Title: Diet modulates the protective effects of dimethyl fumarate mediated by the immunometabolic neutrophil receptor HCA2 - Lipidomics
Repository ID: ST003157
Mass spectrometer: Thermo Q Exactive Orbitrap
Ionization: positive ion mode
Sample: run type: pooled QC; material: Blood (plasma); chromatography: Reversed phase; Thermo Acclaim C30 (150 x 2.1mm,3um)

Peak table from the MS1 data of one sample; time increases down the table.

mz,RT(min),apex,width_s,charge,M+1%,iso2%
526.4276,3.67,4.6e5,14,-,-,-
698.2104,3.67,4.1e5,14,-,-,-
656.1640,3.67,3.7e5,11,-,-,-
369.3812,3.72,4.6e6,11,-,-,-
716.4746,3.72,3.3e6,14,2,72,-
676.2297,3.72,2.9e6,19,1,40,-
694.4616,3.72,2.3e6,11,2,68,-
530.3547,3.72,2.2e6,14,-,-,-
583.3201,3.72,1.3e6,11,-,-,-
672.4482,3.72,1.3e6,11,-,-,-
558.3493,3.72,1.2e6,14,-,-,-
471.2814,3.72,9.9e5,11,-,-,-
657.1987,3.72,9.1e5,14,-,-,-
684.1593,3.72,7.5e5,14,-,-,-
674.2339,3.72,3.1e5,11,-,-,-
554.1722,3.77,7.5e6,8,1,49,-
536.3675,3.77,7.2e6,14,1,34,-
371.0985,3.77,6.7e6,8,1,29,-
632.1666,3.77,7.1e5,22,-,-,-
885.5646,3.77,7.0e5,21,-,-,-
256.2978,3.77,4.2e5,21,-,-,-
428.3707,3.81,3.7e6,10,-,-,-
900.5711,3.81,5.0e5,10,-,-,-
1139.5335,3.85,6.5e6,16,1,73,-
650.4354,3.85,4.0e6,14,1,30,-
574.3834,3.85,3.4e6,12,1,31,-
1161.5163,3.85,2.5e6,10,-,-,-
672.4170,3.85,8.2e5,12,-,-,-
596.3648,3.85,5.9e5,10,-,-,-
562.3235,3.89,9.1e6,13,1,24,-
614.3368,3.89,3.4e6,10,-,-,-
760.5730,3.89,2.1e6,8,-,-,-
1137.6969,3.93,8.2e6,11,1,64,-
1365.3869,3.95,4.8e6,13,2,142,-
808.0294,3.95,3.8e6,13,2,78,-
341.3023,3.95,2.8e6,20,-,-,-
1103.7033,3.95,2.3e6,16,2,168,-
1019.6979,3.95,2.2e6,19,-,-,-
1366.8867,3.95,2.1e6,11,-,-,-
1070.2127,3.99,1.2e7,14,1,33,-
1571.0895,3.99,1.0e7,7,1,92,-
2117.4353,3.99,4.7e6,7,-,-,-
261.9289,3.99,1.7e6,7,-,-,-
524.4096,4.03,1.2e7,14,1,33,-
524.4006,4.03,8.9e6,17,-,-,-
1085.6828,4.03,4.7e6,14,1,49,33
1058.7193,4.03,3.1e6,9,2,103,-
1661.0579,4.03,1.4e6,13,-,-,-
1095.7257,4.05,4.6e6,10,1,85,-
1662.0594,4.05,2.8e6,11,-,-,-
540.3269,4.05,2.3e6,6,-,-,-
482.3215,4.08,1.2e7,9,1,24,-
1005.6816,4.08,3.1e6,13,-,-,-
1027.6633,4.08,2.8e6,9,-,-,-
894.0874,4.08,1.1e6,7,-,-,-
496.4183,4.08,1.0e6,6,-,-,-
549.3578,4.12,1.7e6,6,-,-,-
572.3652,4.15,8.2e6,9,1,31,-
614.3370,4.15,3.8e6,8,1,32,-
594.4091,4.15,3.5e6,6,1,30,-
616.3906,4.15,1.7e6,6,-,-,-
526.2852,4.15,1.4e6,6,-,-,-
520.3376,4.15,1.2e6,26,-,-,-
391.3397,4.15,1.0e6,6,-,-,-
682.3239,4.15,9.5e5,7,-,-,-
848.5716,4.15,8.8e5,4,-,-,-
696.4565,4.15,6.4e5,6,-,-,-
465.2319,4.15,5.0e5,7,-,-,-
518.3184,4.18,8.3e5,7,-,-,-
544.3354,4.18,6.9e5,12,-,-,-
696.5218,4.18,4.2e5,7,-,-,-
347.3131,4.18,3.6e5,6,-,-,-
576.3993,4.20,1.2e6,10,1,48,-
408.3059,4.22,3.0e6,7,1,25,-
771.6414,4.22,2.4e6,7,1,45,-
362.3006,4.22,1.2e6,7,1,28,-
406.2902,4.22,8.8e5,7,-,-,-
250.1761,4.22,4.8e5,9,-,-,-
652.4957,4.22,2.3e5,8,-,-,-
793.6233,4.25,3.1e6,7,1,50,13
366.2173,4.25,1.7e6,8,1,25,38
424.2800,4.25,1.3e6,9,1,26,-
431.3819,4.25,9.8e5,9,-,-,-
974.6579,4.25,3.3e5,12,2,78,-
355.0678,4.25,3.2e5,9,-,-,-
642.5113,4.25,2.6e5,8,-,-,-
628.1916,4.27,4.8e6,8,1,59,41
585.2679,4.27,1.6e6,8,1,38,7
508.3744,4.27,1.3e6,11,1,32,-
607.2496,4.27,4.0e5,8,1,28,-
371.0990,4.27,3.9e5,9,-,-,-
299.1372,4.27,3.2e5,8,-,-,-
406.3273,4.27,3.2e5,30,-,-,-
996.6711,4.27,2.5e5,14,2,111,-
651.2130,4.27,2.5e5,6,-,-,-
732.4779,4.30,2.7e5,9,1,30,-
629.2303,4.30,2.4e5,8,1,41,-
440.2905,4.33,2.5e5,9,-,-,-
510.3900,4.38,8.1e6,10,1,29,5
560.3663,4.38,4.6e6,10,1,31,5
532.3717,4.38,9.3e5,12,1,31,23
501.2932,4.38,9.1e5,10,1,30,-
520.3738,4.38,5.6e5,12,1,32,-
473.2983,4.38,3.2e5,10,1,25,-
920.6854,4.38,2.4e5,7,-,-,-
664.4520,4.38,2.3e5,15,-,-,-
793.6249,4.40,6.9e6,8,1,50,14
771.6430,4.40,4.0e6,8,1,55,13
362.3012,4.40,1.3e6,10,1,26,-
489.3110,4.40,1.1e6,8,1,34,-
511.2930,4.40,9.3e5,8,1,26,-
896.6114,4.40,8.7e5,8,1,66,-
466.3273,4.40,5.8e5,10,1,27,-
250.1765,4.40,5.1e5,10,1,13,-
602.4156,4.40,4.8e5,10,1,34,-
874.6292,4.40,3.5e5,5,-,-,-
564.4006,4.40,3.0e5,12,1,37,-
710.1955,4.44,2.0e6,9,1,61,47
431.3826,4.44,1.7e6,10,1,26,-
266.1714,4.44,8.7e5,10,-,-,-
536.4057,4.44,5.5e5,10,1,29,-
876.6607,4.44,2.8e5,9,1,60,-
334.3064,4.44,2.4e5,10,-,-,-
832.6331,4.47,5.1e5,7,-,-,-
584.4267,4.47,3.4e5,10,1,28,-
468.3435,4.47,2.5e5,9,-,-,-
678.4688,4.49,1.8e6,12,1,43,11
788.6077,4.49,7.4e5,8,1,43,13
700.4509,4.49,2.3e5,12,1,47,-
744.5823,4.55,6.3e5,8,1,45,-
672.4623,4.57,5.7e5,13,1,33,-
503.3275,4.57,4.4e5,14,1,29,-
562.4222,4.57,3.2e5,13,1,31,-
456.4037,4.57,3.2e5,10,1,27,-
547.2916,4.57,2.5e5,17,-,-,-
700.5563,4.60,7.7e5,9,1,40,10
656.5299,4.65,8.5e5,10,1,31,-
971.5620,4.65,2.5e5,7,1,56,-
955.5881,4.68,6.9e5,9,1,71,-
727.5004,4.68,5.7e5,9,-,-,-
698.4748,4.68,5.1e5,9,1,51,-
705.5182,4.68,4.3e5,10,1,34,-
694.4409,4.68,2.7e5,7,-,-,-
525.3099,4.68,2.4e5,13,1,27,-
546.3522,4.70,3.9e6,12,1,28,5
487.2786,4.70,9.0e5,12,1,25,-
950.6359,4.70,8.1e5,8,1,62,25
720.4561,4.70,7.3e5,9,1,49,-
544.3375,4.70,6.1e5,12,-,-,-
612.5034,4.70,5.9e5,9,1,37,-
1029.6745,4.70,5.1e5,12,1,67,21
615.4586,4.70,5.0e5,10,1,36,-
437.3590,4.70,3.6e5,8,-,-,-
656.4707,4.70,2.9e5,8,-,-,-
455.3334,4.70,2.7e5,8,-,-,-
459.3411,4.70,2.4e5,7,-,-,-
617.4745,4.70,2.4e5,10,1,40,-
790.5578,4.75,1.1e6,12,1,52,14
518.3208,4.75,8.1e5,10,1,29,-
812.5408,4.75,6.2e5,15,1,47,-
542.3205,4.75,3.9e5,10,-,-,-
1227.6797,4.75,2.7e5,7,1,60,-
453.3178,4.75,2.5e5,12,-,-,-
568.4772,4.77,5.9e5,9,-,-,-
578.4166,4.79,4.8e6,10,1,30,7
641.4617,4.79,3.4e6,11,1,40,7
600.3987,4.79,3.4e6,9,1,35,7
515.3098,4.79,2.3e6,8,1,24,-
590.3571,4.79,7.2e5,9,1,34,-
642.3704,4.79,5.0e5,8,1,26,-
541.3253,4.79,4.5e5,9,-,-,-
838.5580,4.79,4.2e5,15,1,41,-
860.5378,4.79,2.6e5,12,1,66,-
644.4249,4.83,8.0e6,7,1,38,7
619.4796,4.83,2.7e6,10,1,43,7
788.5427,4.83,6.7e5,24,-,-,-
524.4506,4.83,5.3e5,8,-,-,-
534.3906,4.83,4.7e5,10,1,34,-
712.4119,4.83,4.2e5,8,1,45,-
585.3509,4.83,4.1e5,7,-,-,-
810.5252,4.83,3.6e5,12,-,-,-
660.3986,4.83,2.9e5,7,-,-,-
836.5378,4.83,2.7e5,24,-,-,-
702.2121,4.85,1.0e6,10,1,66,44
413.2648,4.85,4.1e5,11,-,-,-
379.2806,4.85,3.6e5,10,-,-,-
725.5176,4.85,2.4e5,17,1,46,-
667.4768,4.88,6.1e5,10,1,36,-
645.4946,4.91,1.3e6,16,1,41,9
480.4242,4.91,4.8e5,8,-,-,-
789.5465,4.91,3.0e5,25,-,-,-
393.2958,4.93,4.2e6,8,1,25,-
371.3140,4.93,3.2e5,8,-,-,-
1316.7285,4.96,4.7e5,10,1,77,30
436.3979,4.96,2.3e5,7,-,-,-
604.4317,4.99,1.6e6,11,1,36,8
1011.6119,4.99,7.4e5,8,1,63,-
809.5103,4.99,3.1e5,23,-,-,-
715.2436,4.99,3.0e5,12,1,32,-
419.3714,4.99,2.8e5,7,-,-,-
